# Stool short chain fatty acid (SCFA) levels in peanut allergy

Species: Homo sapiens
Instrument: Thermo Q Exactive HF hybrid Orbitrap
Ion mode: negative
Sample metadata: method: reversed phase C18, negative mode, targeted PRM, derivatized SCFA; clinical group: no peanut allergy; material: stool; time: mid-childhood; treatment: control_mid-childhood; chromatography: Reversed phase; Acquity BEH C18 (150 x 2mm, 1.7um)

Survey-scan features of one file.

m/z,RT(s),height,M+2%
219.931,352,5.5e3,-
469.913,352,4.7e3,-
284.925,352,4.1e3,-
298.888,352,4.1e3,-
166.943,352,7.8e3,-
225.915,352,7.1e3,-
180.930,352,5.5e3,-
154.932,352,5.2e3,-
222.983,352,5.1e3,-
315.864,352,5.1e3,-
174.915,352,4.9e3,-
226.070,352,3.9e3,-
292.909,352,9.1e3,-
250.047,352,8.5e3,-
248.909,352,5.9e3,-
287.913,352,4.9e3,-
261.893,352,4.5e3,-
321.912,352,4.4e3,-
282.884,352,4.0e3,-
235.990,353,1.0e4,-
291.865,353,6.5e3,-
181.016,353,6.1e3,-
187.014,353,5.9e3,-
244.960,353,5.3e3,-
166.907,353,4.1e3,-
339.909,353,9.7e3,-
216.919,353,5.5e3,-
207.984,353,5.1e3,-
249.030,353,4.5e3,-
276.922,353,4.3e3,-
218.934,353,4.2e3,-
224.913,353,5.7e3,-
186.887,353,4.7e3,-
311.852,353,3.9e3,-
154.990,354,1.0e4,-
408.153,354,4.6e3,-
336.891,354,4.4e3,-
225.062,354,4.4e3,-
180.812,354,3.9e3,-
218.970,354,4.7e3,-
190.904,355,4.6e3,-
410.813,355,4.0e3,-
366.092,355,2.1e4,-
247.924,355,1.7e4,-
226.110,355,1.0e4,-
180.923,355,9.2e3,-
157.871,355,8.8e3,-
351.095,355,5.3e3,-
248.891,355,4.8e3,-
288.076,355,4.4e3,-
377.858,355,3.8e3,-
217.865,355,1.1e4,-
298.944,355,4.2e3,-
275.994,355,4.1e3,-
389.892,355,3.9e3,-
304.918,355,8.4e3,-
207.918,355,5.6e3,-
154.014,355,4.2e3,-
255.882,355,4.1e3,-
301.935,356,5.1e3,-
188.933,356,1.2e4,-
154.946,356,3.9e3,-
328.895,356,4.4e3,-
399.920,356,1.5e4,-
401.132,356,1.1e4,-
277.877,356,1.1e4,-
266.910,356,7.9e3,-
258.039,356,5.7e3,-
193.926,356,4.6e3,-
393.850,356,4.5e3,-
217.108,356,4.3e3,-
259.014,356,4.1e3,-
215.926,356,4.0e3,-
325.907,356,3.9e3,-
356.831,357,1.0e4,-
235.990,357,1.0e4,-
351.901,357,6.2e3,-
314.851,357,5.9e3,-
169.050,357,5.2e3,-
369.861,357,5.0e3,-
321.904,357,7.9e3,-
181.016,357,6.2e3,-
249.030,357,5.3e3,-
246.164,357,4.2e3,-
226.901,357,4.1e3,-
205.839,357,1.3e4,-
174.996,357,7.5e3,-
273.924,357,7.0e3,-
181.917,357,4.7e3,-
339.100,357,4.4e3,-
207.836,358,1.3e4,-
200.940,358,4.3e3,-
209.833,358,4.0e3,-
337.079,358,1.9e4,-
341.089,358,7.9e3,-
387.876,358,5.6e3,-
157.086,358,4.9e3,-
283.929,358,4.6e3,-
354.070,358,4.4e3,-
398.887,358,3.9e3,-
291.074,359,2.4e4,-
189.132,359,1.4e4,-
248.891,359,4.6e3,-
319.984,359,3.9e3,-
200.997,359,1.4e4,-
391.088,359,6.3e3,-
250.047,359,6.1e3,-
420.860,359,5.2e3,-
416.242,359,5.6e3,-
489.871,359,4.2e3,-
216.937,360,9.1e3,-
229.937,360,6.0e3,-
215.092,360,5.5e3,-
342.825,360,5.1e3,-
339.100,360,3.9e3,-
202.918,361,7.1e3,-
348.859,361,4.3e3,-
243.124,361,4.1e3,-
166.926,361,8.3e3,-
407.119,361,5.2e3,-
293.126,361,6.6e3,-
244.154,361,4.3e3,-
285.927,361,4.2e3,-
321.912,361,4.1e3,-
239.129,362,4.6e3,-
274.960,362,4.0e3,-
158.892,362,5.5e3,-
340.886,362,5.1e3,-
181.917,362,4.7e3,-
300.068,362,4.0e3,-
200.129,362,4.1e3,-
240.903,362,3.9e3,-
430.929,362,4.1e3,-
325.907,362,4.1e3,-
176.951,363,8.1e3,-
169.833,363,7.8e3,-
324.882,363,5.4e3,-
190.904,363,4.2e3,-
316.888,363,3.9e3,-
265.890,363,1.4e4,-
347.085,363,1.1e4,-
215.926,363,4.4e3,-
187.061,363,4.3e3,-
224.803,363,4.2e3,-
186.887,363,4.0e3,-
327.860,363,4.0e3,-
283.065,363,3.8e3,-
320.066,363,2.2e4,-
157.872,363,9.7e3,-
280.920,363,5.4e3,-
172.936,363,5.4e3,-
265.131,364,1.2e4,-
240.911,364,1.1e4,-
180.812,364,3.9e3,-
330.095,364,2.5e4,-
336.168,364,9.2e3,-
322.063,364,8.2e3,-
198.113,364,4.2e3,-
189.132,364,4.2e3,-
236.068,364,8.6e3,-
180.923,364,8.5e3,-
393.850,364,4.0e3,-
166.907,364,4.0e3,-
171.019,364,4.0e3,-
237.908,364,3.9e3,-
213.982,364,5.1e3,-
248.891,364,4.5e3,-
316.875,365,4.1e3,-
416.847,365,3.9e3,-
305.074,365,4.9e3,-
164.928,365,6.7e3,-
180.929,365,6.5e3,-
438.874,365,4.1e3,-
308.982,366,1.6e4,-
235.990,366,9.6e3,-
181.016,366,6.0e3,-
277.094,366,5.5e3,-
249.030,366,5.3e3,-
215.868,366,1.7e4,-
309.880,366,1.2e4,-
240.994,366,9.8e3,-
322.152,366,8.8e3,-
174.996,366,7.6e3,-
182.921,366,6.3e3,-
301.941,366,5.1e3,-
356.888,366,4.2e3,-
207.919,367,5.2e3,-
341.906,367,4.4e3,-
334.066,367,1.2e4,-
307.105,367,8.5e3,-
278.921,367,8.4e3,-
276.922,367,4.5e3,-
362.184,367,1.4e4,-
153.996,367,6.3e3,-
154.898,368,5.2e3,-
298.944,368,4.2e3,-
236.912,368,4.2e3,-
267.909,368,1.1e4,-
218.934,368,4.4e3,-
389.124,368,1.2e4,-
